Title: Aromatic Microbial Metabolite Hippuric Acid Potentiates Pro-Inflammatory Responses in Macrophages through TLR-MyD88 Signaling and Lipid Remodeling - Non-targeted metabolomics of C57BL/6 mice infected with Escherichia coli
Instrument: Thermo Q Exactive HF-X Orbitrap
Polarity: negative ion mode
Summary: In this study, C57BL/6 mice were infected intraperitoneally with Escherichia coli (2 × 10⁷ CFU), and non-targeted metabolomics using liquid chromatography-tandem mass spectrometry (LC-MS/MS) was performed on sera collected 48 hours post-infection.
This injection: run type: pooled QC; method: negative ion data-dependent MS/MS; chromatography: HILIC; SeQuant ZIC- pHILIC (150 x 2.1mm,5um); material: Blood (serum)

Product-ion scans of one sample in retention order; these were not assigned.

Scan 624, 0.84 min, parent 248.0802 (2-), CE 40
# strong
248.0804 184.0019
# medium
184.5044
# weak
191.0104 180.9195 177.4994 176.9940 79.9575 71.7276

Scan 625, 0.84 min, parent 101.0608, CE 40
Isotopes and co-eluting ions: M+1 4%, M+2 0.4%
# strong
73.0294
# medium
71.4270 61.0046 58.3005 51.6641

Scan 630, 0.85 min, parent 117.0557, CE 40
# strong
99.9258

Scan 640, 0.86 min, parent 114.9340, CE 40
# strong
114.9342
# medium
97.9312
# weak
72.0453 71.0504

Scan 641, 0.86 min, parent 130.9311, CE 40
# strong
130.9313
# medium
111.2038 108.4024 104.6067 101.8075 89.7855 78.6701 65.6736

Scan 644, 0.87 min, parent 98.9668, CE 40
# strong
88.7667 85.7180 77.1798 57.0345 51.1962

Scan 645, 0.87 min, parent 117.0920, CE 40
# strong
99.9259

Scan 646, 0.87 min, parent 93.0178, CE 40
# strong
74.9908 65.0396
# medium
76.9876 73.0115

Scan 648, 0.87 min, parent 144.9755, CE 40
# strong
141.4028 126.5346 112.2989 68.2417 62.9561 62.6342 61.5297

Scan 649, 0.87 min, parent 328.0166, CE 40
# strong
116.9287
# medium
166.0545
# weak
281.2437 112.2245

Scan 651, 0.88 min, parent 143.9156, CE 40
# strong
99.9259
# weak
84.0248 68.0945

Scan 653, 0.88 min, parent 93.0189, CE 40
# strong
74.9908 65.0396
# medium
76.9876 73.0117

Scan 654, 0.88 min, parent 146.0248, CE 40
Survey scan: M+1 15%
# strong
146.0252
# medium
142.2122 139.2535 100.3001 93.8333 93.6918 92.7497 70.1291 70.0880 50.4225

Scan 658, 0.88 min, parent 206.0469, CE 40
# strong
166.0546
# medium
196.8954 125.9287 79.9574 78.9589
# weak
180.9006 178.8855 132.8214 110.8686 97.0862 70.0353

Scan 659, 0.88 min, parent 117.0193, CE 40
# strong
99.9258

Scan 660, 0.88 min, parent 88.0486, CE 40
# strong
88.0485 75.3162
# medium
56.9745

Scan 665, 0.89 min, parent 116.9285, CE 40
# strong
100.9259
# weak
65.3157 54.8592

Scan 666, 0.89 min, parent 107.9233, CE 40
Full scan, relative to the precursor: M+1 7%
# strong
99.9258
# weak
77.0444

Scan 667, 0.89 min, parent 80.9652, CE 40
# strong
80.9652
# weak
78.9592 60.0491

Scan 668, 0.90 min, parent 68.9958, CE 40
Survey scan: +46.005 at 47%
# strong
68.9957
# weak
58.2023 50.1315

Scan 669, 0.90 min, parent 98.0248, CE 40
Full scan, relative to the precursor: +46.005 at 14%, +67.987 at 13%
# strong
98.0246
# weak
87.8207

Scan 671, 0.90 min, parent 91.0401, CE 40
# strong
74.9908
# weak
59.9671

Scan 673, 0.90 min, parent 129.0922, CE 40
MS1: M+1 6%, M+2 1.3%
# strong
129.0921
# weak
86.1135 79.6695 66.0180 53.7593

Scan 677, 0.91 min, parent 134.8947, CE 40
# strong
134.8948
# weak
107.0502 99.9264 93.0348

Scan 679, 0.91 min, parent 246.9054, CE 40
# strong
246.9055
# weak
187.0936 172.0727 163.9917 136.9324 64.9670

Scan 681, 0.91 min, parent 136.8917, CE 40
# strong
136.8918
# medium
65.0016

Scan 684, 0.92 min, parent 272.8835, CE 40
# strong
116.9286
# medium
272.8836
# weak
254.8733 236.8623 99.9258

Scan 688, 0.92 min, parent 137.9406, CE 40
# strong
108.0217
# medium
137.9408 111.9372

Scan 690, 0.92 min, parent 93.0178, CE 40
# strong
76.9876 74.9907 65.0395
# medium
73.0115

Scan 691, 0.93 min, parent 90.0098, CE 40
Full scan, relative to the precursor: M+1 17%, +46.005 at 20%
# strong
90.0098
# weak
81.5714 75.7941 62.5953 51.3646

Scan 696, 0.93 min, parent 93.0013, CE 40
# strong
74.9908 65.0395
# medium
76.9876 73.0113

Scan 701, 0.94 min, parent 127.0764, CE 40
# strong
60.7850

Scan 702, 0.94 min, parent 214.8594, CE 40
# strong
214.8600 197.8569
# medium
116.9286 114.9340
# weak
146.8522 99.9255 72.8777

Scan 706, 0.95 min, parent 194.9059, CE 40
# strong
177.8952
# medium
181.0018 178.9032 135.0088
# weak
160.8923 153.0195 125.0240 117.9290 116.9286 107.0136

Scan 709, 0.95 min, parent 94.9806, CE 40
# strong
77.9696
# weak
85.7644 56.6176

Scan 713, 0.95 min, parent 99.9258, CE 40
# strong
99.9258
# weak
60.4007 50.1214

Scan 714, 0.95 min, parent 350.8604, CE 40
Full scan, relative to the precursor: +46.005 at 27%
# strong
116.9286
# weak
350.8607 50.0775

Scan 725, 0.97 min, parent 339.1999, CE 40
# strong
339.2004 183.0122
# weak
199.8530

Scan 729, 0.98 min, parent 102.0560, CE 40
# strong
102.0558 73.0292
# medium
58.1989

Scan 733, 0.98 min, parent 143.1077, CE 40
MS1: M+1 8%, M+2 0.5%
# strong
99.9258
# medium
131.9313 76.1324
# weak
81.2985 53.5220

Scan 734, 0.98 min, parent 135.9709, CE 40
# strong
109.9421
# medium
135.9709
# weak
80.9653

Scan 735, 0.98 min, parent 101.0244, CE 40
# strong
85.9186 73.7491 70.7920 66.2362 64.4309 53.6568

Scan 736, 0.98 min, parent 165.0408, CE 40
# strong
149.0095
# medium
165.0411 121.0293
# weak
150.0318 136.0533 93.0010 91.0221 74.9907

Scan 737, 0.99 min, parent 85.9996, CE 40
# strong
85.9996
# weak
81.9925 73.9010 69.9894

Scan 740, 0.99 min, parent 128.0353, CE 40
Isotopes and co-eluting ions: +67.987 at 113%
# strong
128.0350
# medium
72.7858

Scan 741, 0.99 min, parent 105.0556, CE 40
# strong
59.0137
# medium
97.2372 78.0355 62.6912 58.5662 54.2811

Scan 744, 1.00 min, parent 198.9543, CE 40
# strong
198.9543
# medium
180.9437 93.0346
# weak
182.7916 137.0966

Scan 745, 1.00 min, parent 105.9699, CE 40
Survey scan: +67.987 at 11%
# strong
78.9589
# medium
92.3941 82.7152 78.6556 66.1257 58.3852

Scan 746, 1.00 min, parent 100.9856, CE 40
# strong
96.8361 83.6054 74.7755 66.3195 54.7659

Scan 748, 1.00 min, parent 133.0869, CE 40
# strong
107.7447 103.5219 81.2734

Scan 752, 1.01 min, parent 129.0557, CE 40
# strong
119.7534 82.2104 56.4028

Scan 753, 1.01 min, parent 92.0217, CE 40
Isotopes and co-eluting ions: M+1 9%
# strong
75.9902
# medium
75.9942 74.9907
# weak
92.0209 60.9666 59.9670

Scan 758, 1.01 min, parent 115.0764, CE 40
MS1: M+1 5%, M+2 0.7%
# strong
99.9258
# weak
95.9293 91.6133 71.6068

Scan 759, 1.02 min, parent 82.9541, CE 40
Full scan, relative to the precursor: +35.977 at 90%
# strong
82.9542
# weak
66.9592 61.6583 58.3788 52.2174

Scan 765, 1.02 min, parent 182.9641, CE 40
# strong
153.0067 123.0085 115.9206
# medium
139.0766 137.0115 112.9607 109.0166

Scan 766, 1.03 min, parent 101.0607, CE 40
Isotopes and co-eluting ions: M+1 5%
# strong
73.0295
# medium
92.2568 64.7643

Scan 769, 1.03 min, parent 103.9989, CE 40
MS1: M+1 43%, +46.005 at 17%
# strong
67.5216 67.1492

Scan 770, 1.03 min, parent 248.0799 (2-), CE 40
# strong
248.0802 184.0018
# medium
184.5040
# weak
335.8448 240.3038 176.9946 164.5049 161.3880 94.9595 79.9575 70.6928 54.8892

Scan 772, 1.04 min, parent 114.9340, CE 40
# strong
114.9341
# medium
97.9313
# weak
84.9241 71.0502

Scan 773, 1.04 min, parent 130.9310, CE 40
# strong
130.9310
# medium
127.7802 73.2158 70.0741 56.9488

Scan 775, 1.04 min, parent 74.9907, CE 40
# strong
74.9907 59.9671
# weak
67.8521

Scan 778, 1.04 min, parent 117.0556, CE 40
# strong
99.9258

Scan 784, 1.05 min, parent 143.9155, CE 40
# strong
99.9258
# weak
117.8418 71.9459

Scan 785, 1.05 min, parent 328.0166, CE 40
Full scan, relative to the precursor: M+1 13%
# strong
116.9285
# medium
166.0545
# weak
247.0359 99.9257 79.9574 53.9597

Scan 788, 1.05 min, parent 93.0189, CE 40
# strong
76.9875 74.9907 65.0395
# medium
73.0116

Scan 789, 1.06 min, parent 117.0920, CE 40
# strong
99.9258
# weak
96.1036

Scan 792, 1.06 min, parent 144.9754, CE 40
# strong
104.0497 83.0279 68.2434 66.7591

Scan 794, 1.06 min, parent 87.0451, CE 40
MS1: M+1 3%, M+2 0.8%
# strong
87.0451
# weak
65.3685 59.2202 52.8888

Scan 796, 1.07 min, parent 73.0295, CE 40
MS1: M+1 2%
# strong
73.0295

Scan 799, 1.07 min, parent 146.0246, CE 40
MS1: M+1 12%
# strong
146.0245
# medium
136.6648 122.4752 93.1565 69.0507 60.8229

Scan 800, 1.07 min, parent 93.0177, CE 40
# strong
76.9876 74.9907 65.0395
# medium
73.0113

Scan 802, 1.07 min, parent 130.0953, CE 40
# strong
96.6390 86.1129 76.7870 74.0625 59.6453 56.9683

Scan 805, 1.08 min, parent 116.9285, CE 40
# strong
100.9258
# weak
102.1887 92.1449 62.6335

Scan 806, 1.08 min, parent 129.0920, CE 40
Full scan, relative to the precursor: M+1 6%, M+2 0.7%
# strong
129.0921
# medium
111.5785
# weak
101.9318 90.4681 85.8266 79.1968 63.8529 62.7383
